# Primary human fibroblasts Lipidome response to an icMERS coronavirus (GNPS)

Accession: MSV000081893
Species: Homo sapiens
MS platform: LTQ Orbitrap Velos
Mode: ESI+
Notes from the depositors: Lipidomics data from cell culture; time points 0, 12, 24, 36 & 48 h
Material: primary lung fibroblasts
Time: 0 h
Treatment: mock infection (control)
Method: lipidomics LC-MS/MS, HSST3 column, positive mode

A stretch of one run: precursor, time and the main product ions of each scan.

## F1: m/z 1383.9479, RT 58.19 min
| m/e | abundance |
| ---: | ---: |
| 1367.2947 | 55 |
| 1273.3176 | 31 |
| 1244.3877 | 47 |
| 1202.0947 | 21 |
| 1183.0743 | 100 |
| 1020.9485 | 91 |
| 913.9255 | 21 |
| 812.7911 | 18 |
| 802.9517 | 31 |
| 801.7214 | 27 |
| 791.8658 | 23 |
| 756.6207 | 19 |
| 711.5070 | 20 |
| 571.5200 | 25 |

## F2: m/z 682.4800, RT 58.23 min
| m/e | abundance |
| ---: | ---: |
| 666.6155 | 14 |
| 665.6326 | 100 |
| 664.7881 | 51 |
| 636.8649 | 8 |
| 627.4460 | 10 |
| 626.2518 | 16 |
| 621.7272 | 8 |
| 584.7679 | 14 |
| 558.7296 | 8 |
| 548.0661 | 9 |
| 542.8200 | 6 |
| 537.7326 | 7 |
| 441.3286 | 14 |
| 422.9114 | 11 |

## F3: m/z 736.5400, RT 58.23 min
| m/e | abundance |
| ---: | ---: |
| 663.4529 | 4 |
| 607.3896 | 17 |
| 551.3270 | 22 |
| 495.2658 | 10 |
| 439.1944 | 1 |
| 383.1275 | 2 |
| 296.3213 | 11 |
| 295.3182 | 51 |
| 294.3146 | 50 |
| 186.0773 | 14 |
| 185.0766 | 24 |
| 184.0728 | 100 |
| 130.8341 | 1 |
| 124.9990 | 2 |

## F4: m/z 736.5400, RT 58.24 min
| m/e | abundance |
| ---: | ---: |
| 719.7424 | 3 |
| 718.7410 | 4 |
| 701.6119 | 4 |
| 692.7427 | 2 |
| 664.4810 | 2 |
| 663.5048 | 100 |
| 607.5081 | 6 |
| 297.3612 | 3 |
| 296.3509 | 5 |
| 295.2853 | 26 |
| 294.3174 | 29 |
| 186.1365 | 2 |
| 185.0550 | 7 |
| 184.0247 | 23 |

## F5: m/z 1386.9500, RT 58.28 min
| m/e | abundance |
| ---: | ---: |
| 1351.2583 | 27 |
| 1330.2520 | 20 |
| 1237.4819 | 66 |
| 1228.2200 | 19 |
| 1183.0881 | 32 |
| 1118.9336 | 22 |
| 1022.8756 | 100 |
| 1021.8949 | 87 |
| 1021.0330 | 35 |
| 990.8838 | 23 |
| 800.9219 | 20 |
| 760.8138 | 53 |
| 739.5768 | 20 |
| 516.5880 | 32 |

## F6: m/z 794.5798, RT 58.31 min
| m/e | abundance |
| ---: | ---: |
| 735.7430 | 12 |
| 663.6256 | 1 |
| 654.4701 | 2 |
| 653.6592 | 100 |
| 632.6149 | 2 |
| 614.7606 | 2 |
| 527.7351 | 1 |
| 526.4669 | 4 |
| 508.4906 | 3 |
| 436.3734 | 1 |
| 184.0714 | 68 |

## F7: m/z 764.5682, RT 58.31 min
| m/e | abundance |
| ---: | ---: |
| 264.2695 | 1 |
| 186.0771 | 9 |
| 185.0764 | 24 |
| 184.0728 | 100 |
| 124.9994 | 2 |
| 102.1275 | 18 |

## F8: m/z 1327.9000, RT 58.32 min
| m/e | abundance |
| ---: | ---: |
| 762.7301 | 5 |
| 665.6127 | 61 |
| 664.5167 | 100 |
| 663.6237 | 49 |
| 609.4874 | 17 |
| 608.5116 | 30 |
| 607.4832 | 22 |
| 553.3417 | 11 |
| 552.4171 | 29 |
| 551.5060 | 15 |
| 497.5410 | 4 |
| 496.3306 | 29 |
| 495.4013 | 25 |
| 439.2726 | 9 |

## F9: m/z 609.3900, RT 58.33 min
| m/e | abundance |
| ---: | ---: |
| 609.3964 | 14 |
| 592.2466 | 1 |
| 553.3333 | 73 |
| 552.3304 | 17 |
| 497.2705 | 100 |
| 496.2680 | 49 |
| 495.2610 | 5 |
| 479.2024 | 1 |
| 441.2088 | 8 |
| 440.2040 | 8 |
| 439.1964 | 2 |
| 340.7542 | 1 |
| 327.0628 | 2 |
| 235.8174 | 1 |

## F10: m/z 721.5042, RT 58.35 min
| m/e | abundance |
| ---: | ---: |
| 704.2573 | 2 |
| 663.6954 | 4 |
| 658.5603 | 1 |
| 581.7627 | 2 |
| 580.7085 | 63 |
| 579.7743 | 16 |
| 537.7037 | 2 |
| 482.5763 | 1 |
| 228.1214 | 3 |
| 185.0018 | 8 |
| 184.0724 | 100 |

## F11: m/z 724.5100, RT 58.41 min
| m/e | abundance |
| ---: | ---: |
| 707.6375 | 8 |
| 706.6393 | 20 |
| 681.6123 | 100 |
| 665.5850 | 88 |
| 664.7555 | 41 |
| 663.6995 | 14 |
| 609.6225 | 4 |
| 600.5658 | 4 |
| 599.6340 | 6 |
| 386.3774 | 7 |
| 364.3193 | 36 |
| 361.3541 | 16 |
| 311.3041 | 50 |
| 184.0867 | 4 |

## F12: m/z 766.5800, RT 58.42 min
| m/e | abundance |
| ---: | ---: |
| 551.3076 | 5 |
| 495.2463 | 6 |
| 389.3059 | 7 |
| 327.0728 | 6 |
| 265.2712 | 7 |
| 264.2673 | 11 |
| 187.0804 | 4 |
| 186.0774 | 20 |
| 185.0768 | 22 |
| 184.0728 | 100 |
| 164.0083 | 5 |
| 146.9815 | 9 |
| 124.9995 | 4 |
| 95.0845 | 5 |

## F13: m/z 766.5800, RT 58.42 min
| m/e | abundance |
| ---: | ---: |
| 749.6256 | 8 |
| 748.7133 | 23 |
| 723.5977 | 11 |
| 707.6862 | 17 |
| 625.6578 | 42 |
| 611.6089 | 7 |
| 586.7363 | 8 |
| 585.8024 | 8 |
| 390.3016 | 5 |
| 389.3511 | 48 |
| 378.3415 | 100 |
| 186.0455 | 6 |
| 185.1039 | 5 |
| 184.1133 | 19 |

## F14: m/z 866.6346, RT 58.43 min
| m/e | abundance |
| ---: | ---: |
| 848.7092 | 14 |
| 807.7018 | 5 |
| 806.6835 | 11 |
| 779.5895 | 9 |
| 766.4468 | 7 |
| 681.7816 | 64 |
| 611.6223 | 24 |
| 563.5972 | 6 |
| 506.4696 | 18 |
| 262.0742 | 9 |
| 204.1836 | 16 |
| 186.0275 | 10 |
| 185.0880 | 28 |
| 184.0129 | 100 |

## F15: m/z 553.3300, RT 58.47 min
| m/e | abundance |
| ---: | ---: |
| 553.3333 | 10 |
| 497.2706 | 100 |
| 496.2674 | 33 |
| 495.2619 | 4 |
| 441.2085 | 47 |
| 440.2055 | 31 |
| 439.2004 | 5 |
| 385.1461 | 9 |
| 384.1433 | 9 |
| 383.1396 | 3 |
| 328.0793 | 1 |
| 296.3302 | 2 |

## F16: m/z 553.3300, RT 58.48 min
| m/e | abundance |
| ---: | ---: |
| 534.6774 | 1 |
| 498.0333 | 6 |
| 497.3650 | 100 |
| 496.3947 | 85 |
| 495.3582 | 11 |
| 440.3087 | 2 |

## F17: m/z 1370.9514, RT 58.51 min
| m/e | abundance |
| ---: | ---: |
| 1354.1162 | 18 |
| 1338.2019 | 3 |
| 1335.1847 | 15 |
| 1194.8303 | 8 |
| 1189.2500 | 3 |
| 1180.1405 | 8 |
| 796.7034 | 6 |
| 788.8173 | 100 |
| 746.6525 | 4 |
| 437.5181 | 5 |

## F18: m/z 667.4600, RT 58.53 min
| m/e | abundance |
| ---: | ---: |
| 555.3404 | 19 |
| 554.3348 | 18 |
| 553.3241 | 4 |
| 551.3049 | 6 |
| 499.2770 | 80 |
| 498.2739 | 100 |
| 497.2708 | 42 |
| 496.2618 | 10 |
| 495.2389 | 4 |
| 443.2130 | 27 |
| 442.2120 | 34 |
| 441.2082 | 33 |
| 440.2053 | 11 |
| 386.1483 | 6 |

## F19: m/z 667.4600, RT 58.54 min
| m/e | abundance |
| ---: | ---: |
| 612.3039 | 2 |
| 611.5009 | 100 |
| 610.5036 | 40 |
| 609.5366 | 5 |
| 555.4086 | 11 |
| 554.4239 | 9 |
| 553.5162 | 3 |

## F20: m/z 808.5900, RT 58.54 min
| m/e | abundance |
| ---: | ---: |
| 790.9557 | 3 |
| 765.5162 | 6 |
| 759.3021 | 7 |
| 750.7640 | 2 |
| 749.6506 | 100 |
| 749.0305 | 12 |
| 685.5779 | 2 |
| 667.6318 | 33 |
| 665.8619 | 3 |
| 628.8066 | 2 |
| 625.6813 | 13 |
| 623.6978 | 5 |
| 365.3215 | 5 |
| 184.0052 | 71 |

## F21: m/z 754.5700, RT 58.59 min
| m/e | abundance |
| ---: | ---: |
| 736.7153 | 11 |
| 735.8606 | 1 |
| 695.4664 | 1 |
| 614.3395 | 4 |
| 613.6879 | 100 |
| 394.3478 | 14 |
| 393.3585 | 27 |
| 392.3613 | 17 |
| 390.3790 | 3 |
| 365.3964 | 2 |
| 364.3926 | 2 |
| 363.3290 | 5 |
| 362.3236 | 7 |
| 361.3209 | 3 |

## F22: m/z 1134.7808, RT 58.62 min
| m/e | abundance |
| ---: | ---: |
| 1099.8279 | 49 |
| 1062.4695 | 44 |
| 1042.7446 | 50 |
| 1037.9209 | 49 |
| 1018.7584 | 54 |
| 973.0898 | 67 |
| 962.1979 | 75 |
| 916.7297 | 44 |
| 909.8618 | 62 |
| 759.6110 | 73 |
| 626.8832 | 70 |
| 508.3810 | 46 |
| 498.4294 | 100 |
| 264.3115 | 49 |

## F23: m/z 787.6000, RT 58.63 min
| m/e | abundance |
| ---: | ---: |
| 769.8066 | 4 |
| 765.6564 | 2 |
| 744.7273 | 4 |
| 728.6327 | 4 |
| 727.6172 | 5 |
| 726.7917 | 1 |
| 663.7106 | 1 |
| 623.9999 | 1 |
| 605.6199 | 1 |
| 524.5713 | 1 |
| 522.5690 | 1 |
| 503.4144 | 1 |
| 184.9878 | 14 |
| 184.0722 | 100 |

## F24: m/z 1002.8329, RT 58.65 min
| m/e | abundance |
| ---: | ---: |
| 340.3926 | 100 |
| 311.2938 | 18 |
| 309.2778 | 18 |
| 184.0729 | 1 |

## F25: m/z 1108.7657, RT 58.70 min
| m/e | abundance |
| ---: | ---: |
| 1091.0859 | 100 |
| 1073.0808 | 51 |
| 1050.8707 | 30 |
| 1048.9669 | 28 |
| 1017.4115 | 35 |
| 947.0905 | 29 |
| 920.9229 | 20 |
| 882.9806 | 20 |
| 824.9247 | 40 |
| 803.4844 | 23 |
| 722.6105 | 35 |
| 570.6351 | 21 |
| 519.9304 | 26 |
| 472.3808 | 26 |

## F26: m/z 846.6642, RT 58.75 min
| m/e | abundance |
| ---: | ---: |
| 829.7683 | 7 |
| 828.7964 | 12 |
| 788.6952 | 52 |
| 787.6545 | 40 |
| 770.4288 | 6 |
| 705.7744 | 80 |
| 663.6187 | 8 |
| 661.7318 | 100 |
| 591.7616 | 11 |
| 590.7509 | 6 |
| 507.5249 | 6 |
| 309.3633 | 18 |
| 283.3328 | 11 |
| 184.1149 | 37 |

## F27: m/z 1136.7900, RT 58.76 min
| m/e | abundance |
| ---: | ---: |
| 1119.3373 | 100 |
| 1104.0212 | 17 |
| 1091.0889 | 23 |
| 1077.9266 | 25 |
| 1064.4362 | 18 |
| 1038.0071 | 15 |
| 1017.0859 | 39 |
| 768.3890 | 15 |
| 721.7944 | 16 |
| 630.7963 | 24 |
| 498.4047 | 18 |
| 309.3798 | 17 |
| 283.3051 | 17 |
| 255.3195 | 25 |

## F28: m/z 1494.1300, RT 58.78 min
| m/e | abundance |
| ---: | ---: |
| 1353.3273 | 1 |
| 748.6967 | 31 |
| 747.7098 | 63 |
| 746.6631 | 39 |
| 745.2048 | 1 |
| 608.5856 | 1 |
| 607.6445 | 51 |
| 606.6570 | 100 |
| 605.6660 | 65 |

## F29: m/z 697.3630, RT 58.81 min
| m/e | abundance |
| ---: | ---: |
| 680.3660 | 66 |
| 679.1666 | 7 |
| 678.2412 | 2 |
| 566.7307 | 4 |
| 340.0864 | 27 |
| 323.3849 | 100 |

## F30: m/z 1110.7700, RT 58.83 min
| m/e | abundance |
| ---: | ---: |
| 1094.0786 | 100 |
| 1092.9829 | 44 |
| 1079.0485 | 100 |
| 1067.1554 | 49 |
| 1054.5585 | 60 |
| 993.0587 | 55 |
| 942.0151 | 44 |
| 923.6638 | 53 |
| 872.8418 | 69 |
| 636.4828 | 50 |
| 632.7114 | 53 |
| 612.6906 | 44 |
| 506.4851 | 90 |
| 498.5779 | 67 |

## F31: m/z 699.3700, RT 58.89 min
| m/e | abundance |
| ---: | ---: |
| 683.2932 | 3 |
| 682.3997 | 100 |
| 681.6602 | 41 |
| 680.6453 | 8 |
| 568.7986 | 10 |
| 440.3754 | 3 |
| 342.0779 | 26 |
| 340.9773 | 6 |
| 340.0675 | 18 |
| 325.3134 | 50 |
| 324.3849 | 48 |
| 323.2958 | 76 |
| 305.3323 | 16 |
| 153.1520 | 2 |

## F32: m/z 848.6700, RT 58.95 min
| m/e | abundance |
| ---: | ---: |
| 831.9263 | 3 |
| 830.8188 | 6 |
| 790.8439 | 3 |
| 789.6733 | 17 |
| 788.9012 | 2 |
| 785.7693 | 2 |
| 708.8086 | 2 |
| 707.7343 | 100 |
| 665.7507 | 2 |
| 663.8789 | 5 |
| 662.8580 | 1 |
| 184.9778 | 1 |
| 184.0558 | 14 |

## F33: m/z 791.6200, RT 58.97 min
| m/e | abundance |
| ---: | ---: |
| 265.2713 | 3 |
| 264.2680 | 4 |
| 263.2557 | 2 |
| 262.2523 | 3 |
| 187.0810 | 3 |
| 186.0772 | 23 |
| 185.0766 | 32 |
| 184.0729 | 100 |
| 124.9995 | 3 |

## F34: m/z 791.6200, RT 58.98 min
| m/e | abundance |
| ---: | ---: |
| 748.6130 | 3 |
| 629.8419 | 11 |
| 628.7294 | 3 |
| 613.8112 | 7 |
| 611.7380 | 38 |
| 610.6917 | 9 |
| 265.2983 | 6 |
| 264.2914 | 8 |
| 263.2838 | 4 |
| 262.2863 | 6 |
| 187.0623 | 3 |
| 186.0903 | 30 |
| 185.0796 | 39 |
| 184.0798 | 100 |

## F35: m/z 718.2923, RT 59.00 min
| m/e | abundance |
| ---: | ---: |
| 700.6792 | 16 |
| 699.6840 | 29 |
| 577.5962 | 100 |
| 576.7155 | 4 |
| 393.3401 | 9 |
| 392.3863 | 9 |
| 380.2984 | 13 |
| 379.3159 | 91 |
| 378.3132 | 89 |
| 364.2858 | 4 |
| 341.3060 | 5 |
| 340.3101 | 22 |
| 339.3199 | 20 |
| 184.0280 | 39 |

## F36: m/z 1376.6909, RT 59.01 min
| m/e | abundance |
| ---: | ---: |
| 1358.2469 | 23 |
| 1306.1561 | 27 |
| 1236.5435 | 27 |
| 1174.0023 | 69 |
| 1173.0259 | 100 |
| 1039.8799 | 23 |
| 1012.6299 | 22 |
| 1011.9208 | 42 |
| 1010.9788 | 86 |
| 1009.8969 | 91 |
| 982.3135 | 27 |
| 972.8126 | 34 |
| 789.7968 | 24 |
| 786.8448 | 22 |

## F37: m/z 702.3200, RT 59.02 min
| m/e | abundance |
| ---: | ---: |
| 702.3139 | 40 |
| 685.6236 | 3 |
| 684.7006 | 22 |
| 683.8271 | 7 |
| 645.6511 | 3 |
| 585.7142 | 2 |
| 584.6777 | 6 |
| 392.3520 | 10 |
| 390.3463 | 11 |
| 365.2209 | 3 |
| 364.3102 | 100 |
| 339.3662 | 26 |
| 313.3462 | 2 |
| 311.3421 | 2 |

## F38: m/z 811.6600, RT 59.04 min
| m/e | abundance |
| ---: | ---: |
| 793.7600 | 13 |
| 753.6259 | 2 |
| 752.6401 | 100 |
| 751.7056 | 16 |
| 670.6544 | 1 |
| 628.6559 | 18 |
| 627.6187 | 4 |
| 184.0535 | 55 |

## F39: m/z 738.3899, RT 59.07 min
| m/e | abundance |
| ---: | ---: |
| 721.6101 | 8 |
| 720.5798 | 35 |
| 695.6617 | 100 |
| 665.6825 | 12 |
| 663.6200 | 23 |
| 614.7608 | 6 |
| 597.6829 | 13 |
| 558.8131 | 9 |
| 551.7068 | 7 |
| 482.4902 | 14 |
| 400.3351 | 6 |
| 378.3322 | 60 |
| 361.4214 | 20 |
| 311.3537 | 8 |

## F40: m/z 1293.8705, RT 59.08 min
| m/e | abundance |
| ---: | ---: |
| 1276.2266 | 44 |
| 1263.1947 | 25 |
| 1256.2212 | 18 |
| 1110.1262 | 17 |
| 1104.2133 | 18 |
| 1091.0092 | 100 |
| 1056.9689 | 27 |
| 1037.8752 | 27 |
| 986.9115 | 20 |
| 928.8109 | 50 |
| 863.7266 | 21 |
| 846.7347 | 19 |
| 745.3380 | 17 |
| 665.7920 | 18 |

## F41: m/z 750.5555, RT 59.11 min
| m/e | abundance |
| ---: | ---: |
| 672.9529 | 8 |
| 660.1542 | 7 |
| 609.5648 | 18 |
| 605.5187 | 10 |
| 551.3223 | 21 |
| 495.2541 | 12 |
| 439.1891 | 8 |
| 387.2882 | 28 |
| 361.2713 | 7 |
| 359.2599 | 10 |
| 186.0773 | 13 |
| 185.0760 | 27 |
| 184.0726 | 100 |
| 95.0853 | 11 |

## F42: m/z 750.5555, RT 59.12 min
| m/e | abundance |
| ---: | ---: |
| 732.8278 | 20 |
| 732.2168 | 11 |
| 707.6334 | 15 |
| 663.5116 | 27 |
| 649.7632 | 11 |
| 626.7544 | 10 |
| 609.6984 | 100 |
| 608.7369 | 32 |
| 607.7526 | 54 |
| 392.4678 | 28 |
| 390.4197 | 25 |
| 387.3610 | 23 |
| 364.4020 | 52 |
| 184.1324 | 27 |

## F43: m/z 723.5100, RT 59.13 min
| m/e | abundance |
| ---: | ---: |
| 706.6279 | 26 |
| 705.6906 | 23 |
| 704.7058 | 11 |
| 667.5839 | 36 |
| 666.7948 | 7 |
| 664.6383 | 100 |
| 663.5956 | 25 |
| 625.6196 | 5 |
| 608.6360 | 6 |
| 599.6237 | 35 |
| 598.7432 | 6 |
| 186.0564 | 5 |
| 185.0470 | 7 |
| 184.0912 | 26 |

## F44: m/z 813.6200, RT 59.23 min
| m/e | abundance |
| ---: | ---: |
| 795.7833 | 13 |
| 754.6763 | 31 |
| 753.6757 | 9 |
| 726.7399 | 3 |
| 715.7596 | 3 |
| 630.7031 | 4 |
| 629.6436 | 3 |
| 628.6364 | 23 |
| 627.6737 | 2 |
| 606.6734 | 3 |
| 208.0566 | 3 |
| 186.0819 | 3 |
| 185.0531 | 16 |
| 184.0696 | 100 |

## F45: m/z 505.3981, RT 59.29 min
| m/e | abundance |
| ---: | ---: |
| 488.4953 | 10 |
| 487.5531 | 100 |
| 469.5112 | 6 |
| 447.5068 | 6 |
| 431.2320 | 7 |
| 421.4439 | 7 |
| 407.4669 | 8 |
| 393.4376 | 8 |
| 379.4589 | 5 |
| 365.4231 | 7 |
| 337.3290 | 6 |
| 323.3954 | 7 |
| 281.2892 | 7 |
| 151.0252 | 8 |

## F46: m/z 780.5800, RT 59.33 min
| m/e | abundance |
| ---: | ---: |
| 762.6788 | 9 |
| 761.7231 | 2 |
| 721.5974 | 5 |
| 640.5325 | 4 |
| 639.6470 | 100 |
| 394.3182 | 8 |
| 393.3259 | 18 |
| 392.3427 | 14 |
| 391.3542 | 3 |
| 390.3133 | 7 |
| 389.3289 | 5 |
| 388.3225 | 7 |
| 387.3252 | 4 |
| 364.2947 | 3 |

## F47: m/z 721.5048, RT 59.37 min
| m/e | abundance |
| ---: | ---: |
| 704.5800 | 8 |
| 703.3228 | 11 |
| 693.7876 | 2 |
| 663.7332 | 4 |
| 661.5195 | 1 |
| 606.6202 | 8 |
| 581.4535 | 3 |
| 580.7336 | 16 |
| 579.6626 | 11 |
| 579.0070 | 3 |
| 551.1943 | 2 |
| 371.1078 | 14 |
| 185.0023 | 11 |
| 184.0000 | 100 |

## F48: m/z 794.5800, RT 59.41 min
| m/e | abundance |
| ---: | ---: |
| 776.8533 | 6 |
| 751.6127 | 17 |
| 750.9786 | 2 |
| 735.6522 | 26 |
| 734.7462 | 2 |
| 654.5309 | 2 |
| 653.6497 | 100 |
| 639.6552 | 5 |
| 632.7608 | 2 |
| 614.6731 | 3 |
| 611.7523 | 2 |
| 526.4299 | 3 |
| 378.3635 | 2 |
| 184.0237 | 34 |

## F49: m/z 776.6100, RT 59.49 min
| m/e | abundance |
| ---: | ---: |
| 758.7157 | 22 |
| 757.7896 | 3 |
| 733.6409 | 24 |
| 732.6250 | 4 |
| 652.8156 | 4 |
| 635.6910 | 5 |
| 591.6542 | 19 |
| 579.7714 | 3 |
| 393.0589 | 5 |
| 392.3437 | 100 |
| 390.4094 | 3 |
| 385.3529 | 39 |
| 185.0617 | 8 |
| 184.0928 | 91 |

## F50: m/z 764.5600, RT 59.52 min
| m/e | abundance |
| ---: | ---: |
| 746.8822 | 5 |
| 721.6826 | 3 |
| 640.7411 | 5 |
| 623.7336 | 10 |
| 602.7137 | 5 |
| 586.6176 | 4 |
| 584.7074 | 19 |
| 579.6744 | 11 |
| 387.4755 | 4 |
| 378.3628 | 9 |
| 262.2833 | 10 |
| 186.0610 | 11 |
| 185.0616 | 25 |
| 184.0944 | 100 |

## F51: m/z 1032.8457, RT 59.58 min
| m/e | abundance |
| ---: | ---: |
| 949.0492 | 6 |
| 946.8555 | 6 |
| 932.1381 | 6 |
| 904.8727 | 5 |
| 787.0855 | 6 |
| 681.0376 | 5 |
| 536.2653 | 6 |
| 482.4507 | 5 |
| 337.3076 | 7 |
| 309.2776 | 100 |
| 281.2465 | 45 |
| 184.0724 | 18 |
| 133.0840 | 7 |
| 111.0442 | 5 |

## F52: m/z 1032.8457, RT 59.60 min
| m/e | abundance |
| ---: | ---: |
| 1016.0210 | 3 |
| 1014.9633 | 6 |
| 1012.5288 | 2 |
| 1000.8976 | 4 |
| 990.0413 | 2 |
| 971.6409 | 2 |
| 956.8547 | 2 |
| 892.1757 | 2 |
| 782.9000 | 2 |
| 430.3740 | 2 |
| 428.0396 | 2 |
| 370.3989 | 100 |
| 325.2854 | 1 |
| 310.2495 | 2 |

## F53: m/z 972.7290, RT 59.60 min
| m/e | abundance |
| ---: | ---: |
| 630.6110 | 8 |
| 500.6873 | 7 |
| 315.9818 | 7 |
| 311.2961 | 8 |
| 283.2627 | 11 |
| 282.2769 | 12 |
| 269.2881 | 6 |
| 264.2679 | 54 |
| 227.2001 | 12 |
| 205.0189 | 6 |
| 184.0728 | 100 |
| 167.0684 | 8 |
| 146.9819 | 9 |
| 95.0864 | 6 |

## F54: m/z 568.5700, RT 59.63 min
| m/e | abundance |
| ---: | ---: |
| 551.4495 | 5 |
| 550.6778 | 100 |
| 550.0328 | 6 |
| 532.7103 | 2 |
| 300.3651 | 6 |
| 284.3324 | 3 |

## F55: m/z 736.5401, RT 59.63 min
| m/e | abundance |
| ---: | ---: |
| 663.4539 | 1 |
| 612.5671 | 4 |
| 607.3907 | 4 |
| 551.3268 | 4 |
| 495.2632 | 2 |
| 294.3146 | 10 |
| 266.2831 | 2 |
| 186.0773 | 10 |
| 185.0765 | 24 |
| 184.0728 | 100 |
| 146.9815 | 1 |
| 124.9995 | 2 |

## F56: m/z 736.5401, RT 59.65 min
| m/e | abundance |
| ---: | ---: |
| 719.6996 | 17 |
| 718.7815 | 21 |
| 717.9401 | 11 |
| 701.7631 | 10 |
| 701.0042 | 4 |
| 678.6697 | 5 |
| 677.6453 | 5 |
| 676.8268 | 7 |
| 663.4930 | 100 |
| 612.6796 | 35 |
| 595.6545 | 11 |
| 186.0295 | 7 |
| 184.9683 | 19 |
| 184.0167 | 86 |

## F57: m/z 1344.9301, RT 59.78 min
| m/e | abundance |
| ---: | ---: |
| 1327.4775 | 100 |
| 1310.6877 | 33 |
| 1299.4170 | 20 |
| 1283.0992 | 37 |
| 1274.5029 | 31 |
| 1267.0120 | 22 |
| 1252.0928 | 27 |
| 1228.0507 | 21 |
| 1183.0265 | 21 |
| 1130.0474 | 44 |
| 996.9788 | 46 |
| 995.9681 | 25 |
| 994.8235 | 31 |
| 837.6180 | 21 |

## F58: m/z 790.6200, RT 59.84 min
| m/e | abundance |
| ---: | ---: |
| 772.7466 | 1 |
| 747.6320 | 2 |
| 649.6997 | 2 |
| 610.6268 | 2 |
| 606.5151 | 4 |
| 605.6494 | 100 |
| 526.4624 | 1 |
| 506.5482 | 1 |
| 186.0340 | 6 |
| 184.9812 | 17 |
| 184.0315 | 69 |

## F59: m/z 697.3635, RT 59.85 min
| m/e | abundance |
| ---: | ---: |
| 681.3239 | 2 |
| 680.2712 | 87 |
| 678.8238 | 9 |
| 678.1404 | 3 |
| 641.5484 | 5 |
| 640.7938 | 2 |
| 599.6465 | 3 |
| 580.6952 | 2 |
| 566.7308 | 8 |
| 340.0506 | 28 |
| 323.3400 | 100 |
| 311.2762 | 5 |
| 305.3400 | 20 |
| 193.2062 | 2 |

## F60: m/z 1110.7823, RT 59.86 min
| m/e | abundance |
| ---: | ---: |
| 1093.7771 | 59 |
| 1092.8922 | 100 |
| 1079.1339 | 44 |
| 1076.2913 | 33 |
| 1049.2261 | 50 |
| 1014.9847 | 28 |
| 982.9445 | 35 |
| 847.2821 | 36 |
| 796.6749 | 28 |
| 716.6697 | 28 |
| 506.3789 | 30 |
| 498.4613 | 34 |
| 419.3934 | 35 |
| 309.2005 | 37 |

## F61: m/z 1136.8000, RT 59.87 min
| m/e | abundance |
| ---: | ---: |
| 1119.9641 | 81 |
| 1118.9385 | 74 |
| 1107.6246 | 41 |
| 1082.9232 | 61 |
| 1077.0706 | 49 |
| 1066.7047 | 51 |
| 1057.8925 | 63 |
| 880.7560 | 35 |
| 860.8624 | 41 |
| 826.7723 | 52 |
| 812.4109 | 41 |
| 753.0647 | 42 |
| 526.4956 | 43 |
| 309.3409 | 100 |

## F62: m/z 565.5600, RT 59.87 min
| m/e | abundance |
| ---: | ---: |
| 548.5754 | 3 |
| 338.3408 | 2 |
| 328.3397 | 2 |
| 327.3363 | 31 |
| 311.3132 | 7 |
| 310.3097 | 100 |
| 309.3259 | 22 |
| 300.3061 | 2 |
| 299.3050 | 33 |
| 296.3306 | 3 |
| 283.2819 | 6 |
| 282.2785 | 97 |
| 281.2947 | 23 |
| 267.2676 | 6 |

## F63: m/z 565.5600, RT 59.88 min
| m/e | abundance |
| ---: | ---: |
| 548.7001 | 13 |
| 547.7032 | 100 |
| 546.6965 | 14 |
| 537.7162 | 1 |
| 536.7117 | 1 |
| 530.6364 | 3 |
| 520.7659 | 1 |
| 509.4529 | 3 |
| 507.5749 | 1 |
| 339.0414 | 2 |
| 338.4211 | 20 |
| 328.3379 | 4 |
| 311.3360 | 3 |
| 310.3714 | 87 |

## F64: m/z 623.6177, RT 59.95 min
| m/e | abundance |
| ---: | ---: |
| 606.6628 | 11 |
| 605.7086 | 31 |
| 604.8089 | 10 |
| 567.4108 | 16 |
| 566.5441 | 3 |
| 565.6490 | 100 |
| 563.7211 | 3 |
| 511.1631 | 3 |
| 341.3803 | 3 |
| 339.3410 | 2 |
| 301.2737 | 2 |
| 300.3557 | 5 |
| 282.2990 | 4 |
| 265.2731 | 2 |

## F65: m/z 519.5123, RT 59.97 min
| m/e | abundance |
| ---: | ---: |
| 501.5017 | 36 |
| 207.1738 | 21 |
| 183.1374 | 49 |
| 179.1789 | 29 |
| 165.1632 | 35 |
| 165.1269 | 24 |
| 151.1477 | 50 |
| 141.0906 | 21 |
| 137.1321 | 100 |
| 123.1165 | 96 |
| 111.1166 | 46 |
| 109.1009 | 96 |
| 97.1010 | 55 |
| 95.0854 | 65 |

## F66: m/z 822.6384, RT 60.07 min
| m/e | abundance |
| ---: | ---: |
| 805.7432 | 2 |
| 804.7576 | 3 |
| 779.6980 | 2 |
| 764.5131 | 4 |
| 763.6790 | 74 |
| 762.6766 | 8 |
| 735.6021 | 2 |
| 681.6962 | 100 |
| 639.6760 | 6 |
| 637.5588 | 4 |
| 603.7323 | 2 |
| 510.4770 | 1 |
| 185.1417 | 1 |
| 184.0433 | 85 |

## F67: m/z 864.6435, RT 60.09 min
| m/e | abundance |
| ---: | ---: |
| 847.7351 | 6 |
| 846.6578 | 15 |
| 832.6552 | 2 |
| 828.6499 | 4 |
| 806.7091 | 3 |
| 805.6564 | 18 |
| 805.0389 | 7 |
| 681.7424 | 2 |
| 679.6989 | 16 |
| 608.5848 | 2 |
| 561.6028 | 2 |
| 526.3865 | 3 |
| 504.4565 | 2 |
| 183.9982 | 100 |

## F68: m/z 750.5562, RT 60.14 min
| m/e | abundance |
| ---: | ---: |
| 732.7638 | 55 |
| 732.0270 | 17 |
| 707.6589 | 15 |
| 663.6202 | 47 |
| 649.7281 | 10 |
| 626.7740 | 19 |
| 609.7660 | 50 |
| 607.6577 | 17 |
| 392.3173 | 28 |
| 390.3336 | 68 |
| 387.3916 | 61 |
| 364.3105 | 100 |
| 361.4070 | 19 |
| 184.1698 | 24 |

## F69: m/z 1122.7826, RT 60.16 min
| m/e | abundance |
| ---: | ---: |
| 1114.0452 | 46 |
| 1104.9454 | 100 |
| 1063.6515 | 67 |
| 1052.7015 | 26 |
| 1024.6215 | 22 |
| 1010.9608 | 23 |
| 814.7344 | 39 |
| 737.6750 | 33 |
| 700.8638 | 23 |
| 545.6267 | 22 |
| 339.3583 | 60 |
| 310.3728 | 43 |
| 309.3167 | 39 |
| 255.1933 | 29 |

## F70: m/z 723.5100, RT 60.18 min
| m/e | abundance |
| ---: | ---: |
| 706.6556 | 22 |
| 705.6332 | 33 |
| 704.8440 | 14 |
| 667.5525 | 20 |
| 665.6547 | 7 |
| 664.5526 | 100 |
| 663.5504 | 62 |
| 662.7526 | 6 |
| 625.7126 | 9 |
| 607.6134 | 5 |
| 599.6722 | 19 |
| 577.6387 | 4 |
| 185.0960 | 6 |
| 184.1600 | 11 |

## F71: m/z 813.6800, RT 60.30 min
| m/e | abundance |
| ---: | ---: |
| 795.7971 | 19 |
| 754.6617 | 7 |
| 753.5531 | 2 |
| 726.7262 | 2 |
| 715.8008 | 1 |
| 630.8235 | 2 |
| 628.7125 | 14 |
| 627.6946 | 1 |
| 606.6442 | 3 |
| 207.9798 | 2 |
| 184.8941 | 6 |
| 184.0288 | 100 |

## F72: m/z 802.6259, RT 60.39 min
| m/e | abundance |
| ---: | ---: |
| 784.7330 | 5 |
| 760.5109 | 2 |
| 759.6415 | 100 |
| 743.6498 | 2 |
| 742.8074 | 1 |
| 685.5515 | 1 |
| 679.6742 | 9 |
| 661.6686 | 13 |
| 639.7006 | 1 |
| 509.3614 | 4 |
| 491.3752 | 2 |
| 414.3295 | 8 |
| 184.9218 | 5 |
| 184.0415 | 79 |

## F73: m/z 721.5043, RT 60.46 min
| m/e | abundance |
| ---: | ---: |
| 704.8180 | 3 |
| 703.8816 | 17 |
| 702.9299 | 14 |
| 689.7611 | 2 |
| 685.8236 | 3 |
| 665.5806 | 3 |
| 664.5708 | 3 |
| 606.7511 | 10 |
| 580.6672 | 12 |
| 579.6373 | 12 |
| 482.5330 | 3 |
| 465.4376 | 4 |
| 185.1537 | 4 |
| 184.0784 | 100 |

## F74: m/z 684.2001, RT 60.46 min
| m/e | abundance |
| ---: | ---: |
| 429.0880 | 39 |
| 418.9944 | 7 |
| 400.9839 | 11 |
| 359.0276 | 100 |
| 355.0694 | 61 |
| 341.0170 | 54 |
| 299.0610 | 18 |
| 285.0090 | 21 |
| 281.0504 | 11 |
| 239.0944 | 21 |
| 225.0425 | 31 |
| 221.0840 | 36 |
| 167.0551 | 8 |
| 149.0446 | 29 |

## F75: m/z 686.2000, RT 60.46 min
| m/e | abundance |
| ---: | ---: |
| 431.0855 | 45 |
| 361.0247 | 100 |
| 360.0277 | 54 |
| 359.0273 | 94 |
| 357.0663 | 58 |
| 356.0693 | 31 |
| 355.0689 | 54 |
| 343.0146 | 52 |
| 342.0171 | 27 |
| 341.0165 | 47 |
| 239.0942 | 28 |
| 225.0424 | 46 |
| 221.0837 | 51 |
| 149.0444 | 53 |

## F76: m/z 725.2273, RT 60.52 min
| m/e | abundance |
| ---: | ---: |
| 707.6538 | 47 |
| 706.7225 | 36 |
| 681.6017 | 20 |
| 669.6064 | 12 |
| 668.7777 | 12 |
| 666.6432 | 24 |
| 665.6044 | 22 |
| 627.7188 | 29 |
| 608.8415 | 14 |
| 601.6232 | 9 |
| 600.6172 | 12 |
| 365.3055 | 22 |
| 364.2929 | 100 |
| 361.3423 | 23 |

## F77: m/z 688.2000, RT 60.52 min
| m/e | abundance |
| ---: | ---: |
| 433.0834 | 24 |
| 431.0862 | 26 |
| 363.0230 | 39 |
| 362.0255 | 40 |
| 361.0251 | 100 |
| 360.0283 | 36 |
| 359.0312 | 34 |
| 358.0666 | 24 |
| 357.0663 | 57 |
| 343.0145 | 52 |
| 225.0426 | 26 |
| 223.0799 | 24 |
| 221.0839 | 30 |
| 149.0445 | 39 |

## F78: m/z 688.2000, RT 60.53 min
| m/e | abundance |
| ---: | ---: |
| 433.1173 | 81 |
| 432.1181 | 63 |
| 431.1269 | 100 |
| 430.1580 | 32 |
| 429.1152 | 15 |
| 359.0683 | 9 |
| 358.0788 | 10 |
| 357.0919 | 19 |
| 356.0849 | 9 |
| 345.0084 | 8 |
| 344.0063 | 7 |
| 343.0289 | 16 |
| 342.0504 | 6 |
| 283.1754 | 7 |

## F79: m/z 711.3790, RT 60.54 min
| m/e | abundance |
| ---: | ---: |
| 694.4988 | 43 |
| 693.8971 | 29 |
| 692.8635 | 12 |
| 666.6794 | 7 |
| 665.5795 | 10 |
| 655.6195 | 5 |
| 613.6550 | 3 |
| 612.6912 | 4 |
| 590.7388 | 3 |
| 580.7529 | 9 |
| 340.0626 | 25 |
| 337.4183 | 100 |
| 336.7239 | 5 |
| 319.3532 | 23 |

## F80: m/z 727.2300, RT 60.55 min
| m/e | abundance |
| ---: | ---: |
| 710.7026 | 14 |
| 709.7330 | 70 |
| 708.8003 | 40 |
| 684.7107 | 42 |
| 683.6161 | 100 |
| 669.7867 | 13 |
| 668.8020 | 21 |
| 667.7104 | 36 |
| 609.7350 | 43 |
| 596.8169 | 39 |
| 595.8625 | 18 |
| 414.3544 | 21 |
| 365.3915 | 14 |
| 364.4245 | 13 |

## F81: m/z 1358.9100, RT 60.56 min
| m/e | abundance |
| ---: | ---: |
| 1341.2173 | 29 |
| 1256.5736 | 20 |
| 1241.0844 | 19 |
| 1235.3618 | 26 |
| 1177.1074 | 59 |
| 1176.4788 | 68 |
| 1157.0127 | 59 |
| 1118.9720 | 23 |
| 1027.1523 | 19 |
| 995.0403 | 100 |
| 982.9130 | 26 |
| 958.1438 | 17 |
| 798.6576 | 24 |
| 690.0735 | 23 |

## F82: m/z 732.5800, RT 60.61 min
| m/e | abundance |
| ---: | ---: |
| 715.5702 | 2 |
| 714.6875 | 22 |
| 713.6919 | 26 |
| 591.6675 | 9 |
| 394.9443 | 2 |
| 394.2972 | 33 |
| 393.3421 | 100 |
| 392.3730 | 84 |
| 364.3470 | 1 |
| 341.3349 | 9 |
| 340.3403 | 24 |
| 339.3293 | 18 |
| 295.3292 | 1 |
| 184.0627 | 27 |

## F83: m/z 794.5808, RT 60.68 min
| m/e | abundance |
| ---: | ---: |
| 776.8540 | 13 |
| 751.6497 | 8 |
| 735.6760 | 52 |
| 670.7493 | 5 |
| 653.6801 | 100 |
| 639.7452 | 5 |
| 632.7345 | 9 |
| 614.8256 | 24 |
| 417.4319 | 5 |
| 406.4222 | 4 |
| 390.3734 | 5 |
| 378.3426 | 17 |
| 264.2761 | 14 |
| 184.0772 | 34 |

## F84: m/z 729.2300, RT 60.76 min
| m/e | abundance |
| ---: | ---: |
| 711.7471 | 50 |
| 710.7448 | 40 |
| 686.6947 | 15 |
| 685.7354 | 26 |
| 671.7158 | 8 |
| 669.8112 | 8 |
| 612.7982 | 25 |
| 597.7666 | 43 |
| 596.9366 | 13 |
| 483.5641 | 9 |
| 455.4221 | 14 |
| 392.3928 | 25 |
| 391.3306 | 20 |
| 390.3546 | 100 |

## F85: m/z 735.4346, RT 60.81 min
| m/e | abundance |
| ---: | ---: |
| 718.2692 | 43 |
| 716.7175 | 7 |
| 611.7548 | 2 |
| 594.7310 | 3 |
| 593.6763 | 8 |
| 592.7290 | 2 |
| 550.6735 | 2 |
| 394.4096 | 2 |
| 380.0371 | 4 |
| 379.3880 | 100 |
| 361.3729 | 34 |
| 322.0078 | 26 |
| 185.0222 | 4 |
| 184.0550 | 57 |

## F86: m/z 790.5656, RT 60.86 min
| m/e | abundance |
| ---: | ---: |
| 186.0773 | 10 |
| 185.0766 | 24 |
| 184.0729 | 100 |
| 124.9996 | 2 |

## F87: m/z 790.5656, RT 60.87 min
| m/e | abundance |
| ---: | ---: |
| 772.8480 | 9 |
| 771.7683 | 4 |
| 747.6584 | 3 |
| 731.7350 | 1 |
| 649.4915 | 3 |
| 606.7798 | 1 |
| 605.6327 | 38 |
| 525.4434 | 2 |
| 186.0580 | 12 |
| 184.9960 | 32 |
| 184.0579 | 100 |

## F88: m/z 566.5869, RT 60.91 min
| m/e | abundance |
| ---: | ---: |
| 549.5978 | 3 |
| 548.6793 | 26 |
| 547.6897 | 7 |
| 328.3781 | 4 |
| 327.3503 | 10 |
| 310.3502 | 17 |
| 309.3695 | 32 |
| 300.3470 | 13 |
| 299.3330 | 10 |
| 295.3334 | 4 |
| 282.3241 | 14 |
| 281.3329 | 28 |
| 268.2861 | 3 |
| 267.2881 | 100 |

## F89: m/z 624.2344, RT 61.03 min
| m/e | abundance |
| ---: | ---: |
| 369.1210 | 15 |
| 359.0277 | 4 |
| 355.0692 | 10 |
| 313.1128 | 8 |
| 299.0609 | 38 |
| 295.1024 | 46 |
| 281.0504 | 25 |
| 239.0943 | 64 |
| 227.0214 | 4 |
| 225.0424 | 87 |
| 221.0838 | 100 |
| 207.0315 | 7 |
| 167.0550 | 13 |
| 149.0445 | 52 |

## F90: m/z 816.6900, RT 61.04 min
| m/e | abundance |
| ---: | ---: |
| 187.0809 | 2 |
| 186.0775 | 19 |
| 185.0768 | 29 |
| 184.0731 | 100 |
| 124.9997 | 4 |
| 104.1069 | 1 |

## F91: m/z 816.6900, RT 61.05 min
| m/e | abundance |
| ---: | ---: |
| 799.7092 | 3 |
| 798.7355 | 40 |
| 796.8846 | 2 |
| 773.5946 | 3 |
| 757.6050 | 4 |
| 685.6724 | 2 |
| 675.5863 | 2 |
| 654.7726 | 1 |
| 631.7482 | 6 |
| 309.2956 | 2 |
| 187.0111 | 2 |
| 186.0020 | 22 |
| 184.9863 | 31 |
| 184.0211 | 100 |
